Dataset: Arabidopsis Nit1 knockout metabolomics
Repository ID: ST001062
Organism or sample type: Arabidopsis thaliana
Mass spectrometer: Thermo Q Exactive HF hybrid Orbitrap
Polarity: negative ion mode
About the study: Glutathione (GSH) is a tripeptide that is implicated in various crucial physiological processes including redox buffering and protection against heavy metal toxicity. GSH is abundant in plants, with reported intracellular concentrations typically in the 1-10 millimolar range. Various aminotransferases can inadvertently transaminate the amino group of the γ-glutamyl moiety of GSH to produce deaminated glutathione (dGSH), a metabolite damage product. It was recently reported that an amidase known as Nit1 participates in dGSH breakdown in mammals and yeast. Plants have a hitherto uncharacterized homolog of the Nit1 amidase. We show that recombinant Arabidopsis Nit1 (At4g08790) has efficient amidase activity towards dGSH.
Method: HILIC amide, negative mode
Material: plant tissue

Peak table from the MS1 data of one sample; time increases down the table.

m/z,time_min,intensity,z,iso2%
385.151,4.27,1.2e6,1,13
469.081,4.27,1.2e6,1,-
100.932,4.27,1.1e6,-,-
287.005,4.27,8.9e5,-,-
210.982,4.27,8.3e5,-,-
113.990,4.27,7.7e5,1,-
367.041,4.27,7.1e5,-,-
140.009,4.27,6.8e5,-,-
315.003,4.27,6.4e5,-,-
63.503,4.27,5.9e5,-,-
421.164,4.27,5.9e5,-,-
86.756,4.27,5.8e5,-,-
293.035,4.27,5.5e5,-,-
238.028,4.27,5.3e5,-,-
390.037,4.27,5.2e5,-,-
581.188,4.27,5.0e5,-,-
418.136,4.27,4.9e5,-,-
213.017,4.27,4.5e5,-,-
448.183,4.27,4.4e5,-,-
130.997,4.27,4.1e5,-,-
146.017,4.27,3.9e5,-,-
174.015,4.27,3.5e5,-,-
289.057,4.27,3.4e5,-,-
182.969,4.27,3.3e5,-,-
458.153,4.27,3.1e5,-,-
63.505,4.27,3.1e5,-,-
154.998,4.27,2.9e5,-,-
221.019,4.27,2.8e5,-,-
373.023,4.27,2.8e5,-,-
105.018,4.27,2.6e5,-,-
351.057,4.28,5.7e5,-,-
68.997,4.28,4.0e5,-,-
165.019,4.28,3.9e5,-,-
166.995,4.28,3.4e5,-,-
397.078,4.28,2.9e5,-,-
447.959,4.28,2.9e5,-,-
423.161,4.28,2.9e5,-,-
446.095,4.28,2.7e5,-,-
83.013,4.28,2.3e6,1,-
305.115,4.29,3.0e5,-,-
